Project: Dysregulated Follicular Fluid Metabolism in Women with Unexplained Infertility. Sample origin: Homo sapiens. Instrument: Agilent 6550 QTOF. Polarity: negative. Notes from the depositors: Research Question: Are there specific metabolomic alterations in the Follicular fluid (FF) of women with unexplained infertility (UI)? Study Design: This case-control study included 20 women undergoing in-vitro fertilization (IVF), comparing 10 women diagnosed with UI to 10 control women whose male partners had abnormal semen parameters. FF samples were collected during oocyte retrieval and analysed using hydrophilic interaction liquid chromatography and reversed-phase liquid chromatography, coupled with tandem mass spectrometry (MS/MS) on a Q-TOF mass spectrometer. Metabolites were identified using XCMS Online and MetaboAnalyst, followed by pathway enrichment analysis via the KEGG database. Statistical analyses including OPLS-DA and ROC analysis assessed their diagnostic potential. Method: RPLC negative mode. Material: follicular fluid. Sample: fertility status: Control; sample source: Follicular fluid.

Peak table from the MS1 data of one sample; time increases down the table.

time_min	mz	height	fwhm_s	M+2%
17.41	198.9540	1.1e3	11	-
17.41	154.9856	8.7e2	14	-
17.41	139.9505	8.0e2	17	-
17.41	100.9526	3.8e2	18	-
17.41	190.9300	3.2e2	12	-
17.43	168.9441	4.2e3	26	-
17.43	200.9569	3.0e3	28	-
17.43	134.9131	2.5e3	31	-
17.43	149.9791	9.9e2	20	-
17.43	185.9492	6.8e2	10	-
17.43	300.8206	6.5e2	11	-
17.43	235.9324	6.2e2	11	-
17.43	106.9862	5.2e2	20	-
17.43	121.9850	5.1e2	11	-
17.43	261.9780	4.8e2	10	-
17.43	268.8463	3.9e2	24	-
17.43	254.9824	3.4e2	15	-
17.47	170.9403	4.7e3	31	-
17.47	263.8461	3.8e3	44	-
17.47	154.9550	2.9e3	30	-
17.47	202.9552	2.7e3	32	-
17.47	124.9771	1.1e3	23	-
17.47	185.9534	8.5e2	18	-
17.47	138.9498	8.4e2	15	-
17.47	157.9515	6.4e2	36	-
17.47	272.9643	4.9e2	22	-
17.47	304.9141	4.4e2	10	-
17.49	160.9116	3.7e3	26	-
17.49	144.9418	2.3e3	32	-
17.49	176.9122	2.3e3	33	-
17.49	186.9505	1.8e3	24	-
17.49	130.9208	1.7e3	26	-
17.49	272.9010	1.1e3	7	-
17.49	108.9856	9.3e2	32	-
17.49	136.9106	7.7e2	35	-
17.49	206.9668	7.4e2	14	-
17.49	148.8872	6.9e2	18	-
17.49	272.9597	5.8e2	9	-
17.49	231.9503	5.1e2	26	-
17.49	145.9848	4.2e2	17	-
17.49	245.9622	2.8e2	10	-
17.50	158.9502	1.9e3	8	-
17.50	208.8974	1.6e3	42	-
17.50	228.9536	1.5e3	35	-
17.50	212.8889	1.5e3	17	-
17.50	268.9092	1.1e3	12	-
17.50	198.9511	1.1e3	13	-
17.50	152.8791	1.1e3	67	-
17.50	136.9803	8.5e2	21	-
17.50	114.9504	7.0e2	24	-
17.50	126.9511	5.9e2	32	-
17.50	134.9828	5.5e2	29	-
17.50	118.9213	5.0e2	20	-
17.50	246.9952	4.5e2	11	-
17.50	175.9218	3.6e2	10	-
17.52	220.9215	5.1e3	38	-
17.52	132.9167	3.5e3	33	-
17.52	182.9491	2.7e3	33	-
17.52	296.9439	1.5e3	30	-
17.52	216.9171	1.3e3	23	-
17.52	209.8282	1.0e3	47	-
17.52	238.9303	6.6e2	24	-
17.52	242.9754	5.1e2	10	-
17.52	126.9742	4.7e2	25	-
17.52	258.9160	4.3e2	16	-
17.52	338.8852	3.5e2	10	-
17.54	200.9155	2.3e3	41	52
17.54	246.9204	2.1e3	37	-
17.54	210.9432	1.4e3	37	-
17.54	250.8953	9.7e2	14	-
17.54	233.8567	7.4e2	12	-
17.54	262.9740	5.9e2	8	-
17.54	126.8995	5.7e2	37	-
17.54	200.9917	4.6e2	11	-
17.54	276.9376	4.0e2	8	-
17.54	372.9241	3.9e2	44	-
17.58	230.9500	4.1e3	39	-
17.58	172.9220	3.6e3	42	-
17.58	218.9245	2.6e3	33	-
17.58	210.8933	2.5e3	40	-
17.58	256.9483	1.1e3	28	-
17.58	346.8820	1.1e3	40	-
17.58	204.9515	1.0e3	32	-
17.58	217.8449	9.3e2	44	-
17.58	314.9064	6.6e2	9	-
17.58	176.9578	5.8e2	12	-
17.58	235.9271	5.5e2	10	-
17.58	188.9025	3.4e2	14	-
17.59	192.9268	4.5e3	36	-
17.59	194.9230	2.6e3	31	-
17.59	296.9020	1.5e3	40	-
17.59	150.8828	1.5e3	57	-
17.59	252.9375	1.2e3	13	-
17.59	306.9272	8.7e2	19	-
17.59	286.8740	6.3e2	28	-
17.59	256.7618	6.3e2	15	-
17.59	203.8276	4.7e2	14	-
17.59	274.8875	4.0e2	13	-
17.61	232.9290	1.4e3	37	-
17.61	116.9474	7.2e2	26	-
17.61	356.9119	6.3e2	22	-
17.61	221.9221	4.7e2	14	-
17.63	280.9312	2.3e3	42	-
17.63	248.9180	1.1e3	24	-
17.63	260.9248	1.1e3	20	-
17.63	322.9408	5.2e2	21	-
17.63	271.9015	5.0e2	25	-
17.63	282.9272	3.0e2	7	-
17.66	234.9266	4.4e3	52	-
17.66	222.9183	2.1e3	32	-
17.66	198.9460	1.2e3	18	-
17.66	256.8167	9.7e2	40	-
17.66	258.8148	6.8e2	11	-
17.66	270.7932	6.5e2	29	-
17.66	120.9346	4.7e2	9	-
17.66	286.9078	4.6e2	16	-
17.66	374.9215	4.2e2	10	-
17.68	270.9024	3.2e3	106	-
17.68	214.9207	1.1e3	39	-
17.68	310.8999	4.6e2	11	-
17.70	272.8988	1.4e3	29	-
17.70	252.8942	9.0e2	19	-
17.70	208.9277	7.5e2	38	-
17.70	242.9811	5.2e2	15	-
17.70	146.0208	3.4e2	15	-
17.70	226.9892	3.2e2	16	-
17.71	278.9324	8.8e2	22	-
17.71	159.8511	8.2e2	24	-
17.71	100.9530	5.3e2	12	-
17.71	266.8488	5.2e2	20	-
17.71	202.8232	4.3e2	32	-
17.73	268.9070	1.2e3	49	-
17.73	268.7945	9.5e2	48	-
17.73	264.7761	7.5e2	59	-
17.73	168.8312	6.1e2	12	-
17.73	114.9290	4.9e2	16	-
17.77	175.9170	4.5e2	18	-
17.77	328.8636	4.0e2	9	-
17.77	194.9865	3.8e2	6	-
17.79	252.9367	1.3e3	122	-
17.79	332.9098	8.9e2	74	-
17.79	270.7948	5.7e2	8	-
17.79	281.9317	3.7e2	15	-
17.81	202.9131	6.6e2	47	-
17.81	138.9605	5.9e2	9	-
17.81	261.8099	4.7e2	30	-
17.81	271.9047	3.8e2	10	-
17.81	314.9101	3.0e2	13	-
17.82	252.8891	7.0e2	6	-
17.82	264.8465	5.5e2	17	-
17.82	266.7929	5.0e2	12	-
17.84	178.9536	7.3e2	9	-
17.84	279.8510	4.7e2	28	-
17.84	278.8790	4.5e2	11	-
17.84	230.8734	3.7e2	16	-
17.86	223.8346	2.1e3	108	-
17.86	170.9840	1.1e3	45	-
17.86	315.8271	4.2e2	22	-
17.87	212.8899	1.1e3	13	-
17.87	192.8818	7.6e2	6	-
17.87	112.9188	4.6e2	9	-
17.87	215.0039	3.3e2	10	-
17.89	165.8323	7.4e2	37	-
17.89	215.8632	5.2e2	11	-
17.91	181.8930	4.9e2	17	-
17.91	271.9016	4.7e2	11	-
17.91	186.9113	4.4e2	9	-
17.91	208.9988	4.3e2	7	-
17.92	284.9952	4.1e2	25	-
17.96	210.8381	4.4e2	6	-
17.96	252.9877	4.3e2	12	-
17.96	188.9770	4.0e2	11	-
17.97	248.9192	6.6e2	14	-
17.97	192.8779	6.3e2	9	-
17.97	218.9829	5.9e2	19	-
17.97	314.8737	5.6e2	22	-
17.97	114.9303	3.5e2	11	-
17.99	212.8884	9.6e2	19	-
17.99	186.9501	3.4e2	7	-
18.01	278.9364	4.8e2	12	-
18.01	204.9477	4.1e2	10	-
18.01	202.8247	3.1e2	6	-
18.02	185.9453	4.6e2	18	-
18.04	162.9965	7.6e2	22	-
18.04	286.8697	5.4e2	18	-
18.04	186.9939	4.3e2	22	-
18.04	276.8774	3.2e2	16	-
18.06	217.8427	7.0e2	5	-
18.06	170.8287	6.7e2	6	-
18.06	258.9159	5.4e2	9	-
18.06	229.8686	4.0e2	16	-
18.06	110.9219	3.6e2	13	-
18.06	231.9518	2.3e2	5	-
18.07	170.8785	1.7e3	70	-
18.07	234.8571	4.8e2	20	-
18.07	270.9783	3.4e2	9	-
18.09	176.9099	1.6e3	29	-
18.09	228.9509	9.2e2	13	-
18.09	216.9127	8.5e2	21	-
18.09	136.9111	7.0e2	7	-
